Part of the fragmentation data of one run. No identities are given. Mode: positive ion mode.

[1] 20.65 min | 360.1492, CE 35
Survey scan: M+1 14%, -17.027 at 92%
over 30%: 344.102. 5 to 30%: 353.283, 343.153, 332.205, 354.845, 263.267, 330.032, 315.362. up to 5%: 313.239.

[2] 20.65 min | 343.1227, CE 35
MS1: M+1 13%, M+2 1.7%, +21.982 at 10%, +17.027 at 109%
over 30%: 325.834. 5 to 30%: 170.792, 181.813, 164.065, 308.275.

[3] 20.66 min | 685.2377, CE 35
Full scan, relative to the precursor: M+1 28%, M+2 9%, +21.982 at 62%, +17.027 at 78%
over 30%: 566.904, 559.241, 589.236, 488.569. 5 to 30%: 525.141, 616.876.

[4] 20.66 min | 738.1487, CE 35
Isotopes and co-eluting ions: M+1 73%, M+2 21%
over 30%: 456.146, 720.314, 697.214, 398.274, 438.347. 5 to 30%: 678.873, 618.918, 616.760, 634.245, 396.063, 546.149.

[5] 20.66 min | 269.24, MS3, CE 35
over 30%: 213.218, 212.154. 5 to 30%: 253.135. up to 5%: 185.053.

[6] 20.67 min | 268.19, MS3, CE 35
over 30%: 212.137. 5 to 30%: 212.960, 184.051, 252.251.

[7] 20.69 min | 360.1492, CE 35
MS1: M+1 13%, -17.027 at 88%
over 30%: 342.865. 5 to 30%: 324.738.

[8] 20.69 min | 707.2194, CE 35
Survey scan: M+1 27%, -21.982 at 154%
over 30%: 365.265.

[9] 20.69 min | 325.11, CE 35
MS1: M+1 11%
over 30%: 269.241, 268.195. 5 to 30%: 288.844. up to 5%: 162.923.

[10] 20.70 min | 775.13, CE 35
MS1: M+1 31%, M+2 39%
over 30%: 739.276. 5 to 30%: 738.673, 714.669. up to 5%: 265.919.

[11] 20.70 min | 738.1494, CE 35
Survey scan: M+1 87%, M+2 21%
over 30%: 456.075, 396.226, 678.868, 720.310. 5 to 30%: 537.306, 338.266, 379.083, 438.061, 617.252, 619.304.

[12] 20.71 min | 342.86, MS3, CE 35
over 30%: 213.602.

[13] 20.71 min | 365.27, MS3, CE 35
over 30%: 305.230, 347.295. 5 to 30%: 203.135, 317.242.

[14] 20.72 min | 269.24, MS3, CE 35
over 30%: 213.136, 212.044. up to 5%: 253.247.

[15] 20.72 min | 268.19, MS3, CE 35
over 30%: 212.039. 5 to 30%: 252.155.

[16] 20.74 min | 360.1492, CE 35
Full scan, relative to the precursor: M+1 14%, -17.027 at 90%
over 30%: 343.030. 5 to 30%: 296.278. up to 5%: 163.004.

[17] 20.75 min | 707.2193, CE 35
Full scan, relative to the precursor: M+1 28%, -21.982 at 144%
over 30%: 365.165.

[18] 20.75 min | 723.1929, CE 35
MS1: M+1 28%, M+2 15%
over 30%: 712.055. 5 to 30%: 350.837, 381.376.

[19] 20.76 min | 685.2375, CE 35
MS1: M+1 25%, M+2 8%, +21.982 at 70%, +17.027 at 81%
over 30%: 494.127, 380.956, 668.352, 538.001, 667.657, 438.127, 254.263.

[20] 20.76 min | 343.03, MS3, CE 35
over 30%: 324.779.

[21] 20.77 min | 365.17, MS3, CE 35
over 30%: 305.240, 347.290.

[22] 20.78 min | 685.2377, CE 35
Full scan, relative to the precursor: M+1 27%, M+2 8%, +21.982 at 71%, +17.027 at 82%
over 30%: 666.785, 341.823, 430.268, 487.196, 325.296. 5 to 30%: 504.913.

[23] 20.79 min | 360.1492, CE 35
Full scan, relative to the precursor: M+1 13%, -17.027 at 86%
over 30%: 342.938. 5 to 30%: 324.858. up to 5%: 329.364.

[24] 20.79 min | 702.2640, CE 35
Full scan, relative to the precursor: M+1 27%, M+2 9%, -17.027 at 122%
over 30%: 540.237, 613.436.

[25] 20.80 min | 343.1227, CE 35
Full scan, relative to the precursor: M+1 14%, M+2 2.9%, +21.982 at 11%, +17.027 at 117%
over 30%: 324.824. 5 to 30%: 162.895, 323.741. up to 5%: 306.883.

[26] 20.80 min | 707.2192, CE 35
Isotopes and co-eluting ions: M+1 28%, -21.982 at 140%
over 30%: 365.151.

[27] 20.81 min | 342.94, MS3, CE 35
over 30%: 324.987. 5 to 30%: 162.840, 172.775.

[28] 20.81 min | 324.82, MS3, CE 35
over 30%: 162.880, 280.940, 260.653. 5 to 30%: 307.072, 283.068, 129.269.

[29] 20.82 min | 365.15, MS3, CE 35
over 30%: 305.167. 5 to 30%: 347.216, 335.452, 129.126, 245.108.

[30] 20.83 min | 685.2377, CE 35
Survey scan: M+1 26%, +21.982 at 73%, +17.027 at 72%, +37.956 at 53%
over 30%: 342.844, 486.890. 5 to 30%: 648.768, 666.795, 621.208, 668.073.

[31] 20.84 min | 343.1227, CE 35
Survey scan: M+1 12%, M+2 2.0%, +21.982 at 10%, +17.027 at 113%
over 30%: 324.870. 5 to 30%: 162.908.

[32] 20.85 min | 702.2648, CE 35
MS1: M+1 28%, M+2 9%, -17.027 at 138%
over 30%: 537.262.

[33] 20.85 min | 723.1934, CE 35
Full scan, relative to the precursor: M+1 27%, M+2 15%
over 30%: 381.171, 481.403, 618.479, 689.451. 5 to 30%: 212.228.

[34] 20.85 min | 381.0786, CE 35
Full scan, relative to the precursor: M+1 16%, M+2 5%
over 30%: 353.499. 5 to 30%: 362.330, 306.785.

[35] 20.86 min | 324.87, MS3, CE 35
over 30%: 306.716, 285.713, 309.200. 5 to 30%: 162.610, 144.924.

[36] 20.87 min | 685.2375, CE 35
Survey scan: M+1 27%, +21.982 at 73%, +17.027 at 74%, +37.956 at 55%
over 30%: 666.441, 667.069, 487.010. 5 to 30%: 504.831, 428.852, 342.841, 554.509. up to 5%: 391.102.

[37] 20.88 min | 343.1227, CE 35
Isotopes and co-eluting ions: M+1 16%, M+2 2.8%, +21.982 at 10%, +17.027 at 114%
over 30%: 324.910.

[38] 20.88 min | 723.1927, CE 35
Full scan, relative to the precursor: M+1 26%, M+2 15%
over 30%: 380.943, 663.079.

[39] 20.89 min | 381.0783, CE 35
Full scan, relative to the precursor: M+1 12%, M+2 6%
over 30%: 362.261, 334.998, 200.970, 336.121, 339.904, 291.259, 371.366. 5 to 30%: 345.084, 239.199, 277.111, 230.758.

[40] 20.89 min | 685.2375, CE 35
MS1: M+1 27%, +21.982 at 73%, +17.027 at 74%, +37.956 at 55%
over 30%: 589.311, 356.995. 5 to 30%: 573.281.

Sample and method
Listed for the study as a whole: food metagenome, blank sample
Acquired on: LTQ-FT (Thermo Fisher Scientific)
Sample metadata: food: Liquid milk; organism: food metagenome
Study: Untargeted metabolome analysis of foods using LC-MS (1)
